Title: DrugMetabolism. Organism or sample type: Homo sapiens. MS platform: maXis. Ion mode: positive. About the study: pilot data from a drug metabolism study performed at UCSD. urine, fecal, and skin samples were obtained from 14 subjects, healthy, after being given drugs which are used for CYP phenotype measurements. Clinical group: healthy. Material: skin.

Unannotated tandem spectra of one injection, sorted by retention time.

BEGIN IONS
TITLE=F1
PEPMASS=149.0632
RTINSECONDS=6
105.958 100
112.988 86
126.948 72
131.998 69
130.004 65
105.047 62
END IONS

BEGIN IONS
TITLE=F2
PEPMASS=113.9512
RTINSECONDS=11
90.943 100
108.956 35
100.940 12
END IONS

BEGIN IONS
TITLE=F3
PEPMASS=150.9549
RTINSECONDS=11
128.017 100
110.004 28
146.028 27
129.018 12
147.027 10
107.958 9
105.958 9
86.987 7
82.004 5
140.040 4
104.999 4
107.088 4
133.087 4
109.037 3
131.996 2
106.034 2
111.004 2
150.954 2
END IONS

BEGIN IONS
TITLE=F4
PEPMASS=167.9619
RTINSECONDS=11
84.955 100
143.995 24
125.983 20
162.007 12
102.966 9
145.033 8
163.041 6
165.059 6
128.019 5
157.048 5
85.960 5
127.994 4
105.029 4
127.020 4
166.056 4
154.966 3
105.958 3
146.023 3
141.055 3
165.030 3
164.042 3
125.964 3
126.987 3
129.017 2
158.988 2
120.975 2
147.016 2
147.913 2
END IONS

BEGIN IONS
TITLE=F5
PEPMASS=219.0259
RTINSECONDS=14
219.026 100
200.041 19
195.016 15
209.047 10
177.005 10
149.011 8
104.107 5
130.999 5
191.038 4
182.032 4
170.041 3
161.031 3
192.045 3
202.084 3
159.015 3
198.038 3
210.057 3
178.015 3
125.975 3
202.110 3
151.178 2
176.027 2
179.039 2
196.058 2
114.006 2
147.010 2
184.017 2
163.007 2
END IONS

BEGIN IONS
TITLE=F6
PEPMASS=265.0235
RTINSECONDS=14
248.113 100
104.103 19
192.059 11
200.042 11
98.971 11
155.011 10
185.035 10
265.025 10
230.097 10
175.045 9
183.052 9
164.000 9
173.036 9
177.002 9
249.122 9
174.043 8
194.085 8
263.072 8
128.985 7
205.066 7
170.999 6
189.007 6
245.049 6
118.970 6
223.067 6
116.067 6
153.040 6
189.022 6
END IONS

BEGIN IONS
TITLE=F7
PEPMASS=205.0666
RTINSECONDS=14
205.068 100
145.048 4
153.041 3
156.034 3
188.091 3
186.072 2
116.067 2
146.036 2
175.045 2
104.107 2
158.120 2
109.026 2
175.023 2
203.046 2
173.037 1
176.985 1
138.052 1
170.079 1
187.059 1
127.035 1
189.058 1
149.028 1
195.012 1
125.060 1
167.011 1
192.027 1
168.095 1
179.038 1
END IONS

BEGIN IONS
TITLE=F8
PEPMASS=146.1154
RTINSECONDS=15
146.115 100
87.039 72
130.048 10
84.037 4
123.960 2
130.072 2
127.036 2
102.050 2
112.022 2
97.027 2
102.023 2
100.073 1
128.029 1
END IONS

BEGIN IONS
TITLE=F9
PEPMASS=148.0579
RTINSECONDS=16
130.047 100
102.050 74
148.059 66
84.039 48
123.961 8
131.051 6
88.041 5
118.032 5
103.057 5
127.037 4
130.091 4
133.031 4
87.027 4
104.071 4
118.992 3
120.030 3
101.069 3
93.018 3
85.024 3
99.041 3
105.030 3
95.032 3
140.048 3
111.016 3
132.040 3
141.997 3
121.031 2
103.023 2
END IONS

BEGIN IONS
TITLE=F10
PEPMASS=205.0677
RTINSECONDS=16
205.068 100
187.105 18
162.967 15
159.076 12
122.058 10
175.041 10
141.099 8
120.031 8
128.029 8
160.017 8
186.072 8
145.042 7
192.042 7
112.032 7
126.028 7
119.013 7
196.028 6
141.023 6
158.032 6
158.075 6
192.985 6
132.952 6
148.981 6
76.022 5
145.093 5
186.107 5
193.023 5
90.051 5
END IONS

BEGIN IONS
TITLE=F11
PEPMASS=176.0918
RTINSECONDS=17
159.074 100
130.084 38
156.037 29
160.089 28
132.060 25
147.014 22
116.066 21
167.019 21
168.009 19
84.076 17
139.052 17
155.023 15
164.033 15
118.083 14
159.027 14
121.027 14
125.017 14
129.058 12
132.010 12
141.018 12
153.969 12
158.995 12
137.021 12
115.033 11
129.015 11
135.996 11
119.004 11
142.084 11
END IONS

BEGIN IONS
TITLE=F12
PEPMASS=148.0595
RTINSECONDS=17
148.058 100
130.047 57
102.052 44
84.038 33
130.095 7
112.035 5
127.020 4
105.029 4
131.056 4
129.021 4
124.008 3
128.016 3
104.057 3
101.017 3
134.959 3
93.013 3
78.989 3
136.019 3
127.001 3
129.950 3
103.054 3
140.019 3
115.974 2
135.975 2
94.006 2
85.025 2
120.981 2
84.954 2
END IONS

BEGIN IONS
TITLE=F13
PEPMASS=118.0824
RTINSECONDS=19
118.083 100
107.024 12
112.985 7
113.012 7
99.004 6
94.039 5
END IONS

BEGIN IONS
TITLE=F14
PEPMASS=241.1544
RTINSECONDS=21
241.155 100
196.098 10
222.121 4
112.038 3
116.069 3
194.080 3
194.877 3
147.015 3
135.071 3
163.083 2
185.977 2
213.035 2
106.974 2
158.086 2
205.040 2
223.156 2
224.121 2
138.036 2
141.029 2
174.967 2
126.064 2
152.059 2
214.988 2
152.979 2
161.027 2
221.062 2
88.046 2
167.030 2
END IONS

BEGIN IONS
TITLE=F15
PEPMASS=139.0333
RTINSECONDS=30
139.035 100
120.058 13
127.007 12
121.011 10
99.039 8
119.945 8
95.022 8
126.988 7
95.042 7
134.940 6
95.968 5
END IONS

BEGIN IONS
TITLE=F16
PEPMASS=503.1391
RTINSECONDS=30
503.135 100
341.083 13
337.104 12
144.059 7
264.120 7
370.984 7
261.009 6
183.060 6
389.084 6
403.093 6
286.826 6
216.037 6
301.999 6
261.101 5
357.039 5
358.063 5
154.972 5
185.030 5
201.070 5
453.226 5
402.461 5
222.984 5
315.099 5
263.109 4
293.058 4
358.972 4
400.036 4
269.043 4
END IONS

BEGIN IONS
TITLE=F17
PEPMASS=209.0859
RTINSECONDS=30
192.062 100
149.060 50
173.009 50
85.067 45
172.981 43
184.952 40
162.966 39
175.992 39
111.076 38
163.149 38
190.966 38
105.033 35
179.974 31
172.094 30
149.021 29
207.134 28
142.976 26
174.969 26
155.000 25
154.115 24
140.964 22
123.959 21
126.053 21
END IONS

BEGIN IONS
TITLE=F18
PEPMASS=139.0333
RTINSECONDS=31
139.033 100
114.023 8
111.078 7
129.974 7
113.071 6
111.044 6
108.954 5
END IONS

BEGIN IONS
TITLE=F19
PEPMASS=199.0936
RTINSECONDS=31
199.096 100
126.055 12
181.084 12
139.035 8
167.009 8
127.027 8
176.975 7
128.949 7
154.078 7
99.043 6
182.042 6
151.039 6
173.010 6
127.053 5
140.034 5
142.103 5
180.064 4
END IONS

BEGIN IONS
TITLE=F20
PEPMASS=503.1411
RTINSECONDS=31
503.137 100
341.086 28
351.021 8
340.075 7
390.015 7
271.051 7
384.988 7
190.037 7
267.048 6
307.014 6
281.044 6
344.983 6
355.059 6
143.883 6
283.031 6
295.155 6
300.046 5
365.075 5
125.019 5
331.987 5
448.880 5
203.995 5
342.091 5
133.948 5
232.009 5
290.075 5
315.104 5
330.066 5
END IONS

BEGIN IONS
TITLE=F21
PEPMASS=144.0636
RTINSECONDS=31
144.065 100
98.057 36
99.039 20
121.962 13
126.054 11
127.033 11
120.020 10
105.019 7
108.953 6
84.954 6
132.977 6
80.042 5
128.036 5
END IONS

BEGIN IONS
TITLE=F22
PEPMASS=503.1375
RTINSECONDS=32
503.138 100
341.084 40
271.054 11
255.018 9
289.056 7
256.080 7
458.036 6
157.050 6
238.996 6
284.023 6
399.072 6
368.991 6
325.079 5
338.108 5
338.973 5
199.097 5
252.914 5
288.997 5
319.005 5
387.069 5
154.973 5
302.012 5
402.139 5
413.953 5
199.057 5
407.076 5
317.078 4
367.971 4
END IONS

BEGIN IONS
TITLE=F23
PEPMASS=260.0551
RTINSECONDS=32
191.022 100
173.011 86
132.957 64
131.986 59
230.082 47
157.042 46
185.933 45
220.980 39
191.002 38
142.932 37
219.034 37
234.967 37
235.963 37
85.022 36
154.017 36
167.030 36
130.042 34
156.100 34
199.020 34
237.027 34
230.990 33
141.088 32
218.984 32
257.036 32
144.064 30
154.999 30
179.024 30
205.091 29
END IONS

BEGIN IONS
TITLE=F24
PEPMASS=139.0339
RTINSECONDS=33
139.034 100
125.016 11
95.048 8
97.985 7
113.967 7
117.025 7
121.007 7
88.933 7
130.960 7
111.006 5
129.975 5
111.040 5
END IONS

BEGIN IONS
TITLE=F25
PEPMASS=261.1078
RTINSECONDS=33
261.109 100
230.082 11
191.021 7
219.018 7
209.026 7
188.036 6
244.094 6
259.116 6
141.090 5
183.025 5
93.052 5
98.978 4
99.038 4
168.956 4
199.099 4
167.968 4
226.139 4
175.943 4
245.014 4
149.057 4
187.070 4
205.985 4
146.972 4
192.024 4
190.001 3
170.052 3
233.056 3
173.008 3
END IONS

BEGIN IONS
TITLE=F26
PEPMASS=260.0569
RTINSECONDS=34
191.017 100
234.008 89
152.020 63
244.106 63
171.981 57
217.997 57
230.993 57
260.054 57
159.069 56
171.030 56
237.035 56
99.043 54
132.955 54
194.976 54
252.038 54
172.113 52
101.018 50
97.027 48
245.180 48
158.973 46
225.988 46
235.992 46
163.003 44
201.979 44
223.064 44
233.007 44
145.016 43
241.960 43
END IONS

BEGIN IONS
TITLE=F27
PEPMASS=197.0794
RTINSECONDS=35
197.079 100
172.972 17
158.976 16
172.995 11
116.966 10
142.009 9
147.045 9
170.027 9
182.052 9
111.042 9
102.968 8
175.053 8
186.994 7
190.927 7
131.068 7
136.071 7
149.016 7
151.038 7
173.057 7
180.029 7
182.903 7
151.072 6
174.969 5
END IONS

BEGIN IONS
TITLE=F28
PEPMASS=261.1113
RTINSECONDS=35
217.012 100
169.014 98
143.072 95
98.032 88
170.990 78
155.030 73
182.977 73
201.073 71
174.113 68
233.078 68
161.025 66
204.986 66
192.110 61
207.963 61
235.946 61
251.053 61
181.035 59
209.977 59
134.923 56
189.010 56
231.053 56
153.084 51
176.102 51
208.162 51
259.119 51
144.983 49
220.025 49
237.032 49
END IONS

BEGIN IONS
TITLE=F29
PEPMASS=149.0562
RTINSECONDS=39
149.057 100
105.030 19
77.039 8
75.020 7
126.041 7
103.053 5
131.048 5
END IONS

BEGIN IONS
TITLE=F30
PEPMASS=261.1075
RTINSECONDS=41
261.108 100
257.989 12
215.059 11
239.061 9
130.999 8
233.041 8
219.005 7
242.158 7
115.974 7
244.959 7
113.053 7
246.112 7
110.069 6
183.057 6
226.984 6
214.141 6
241.828 6
126.969 6
142.049 6
247.010 6
149.117 5
211.066 5
224.121 5
137.019 5
167.015 5
216.051 5
240.085 5
251.010 5
END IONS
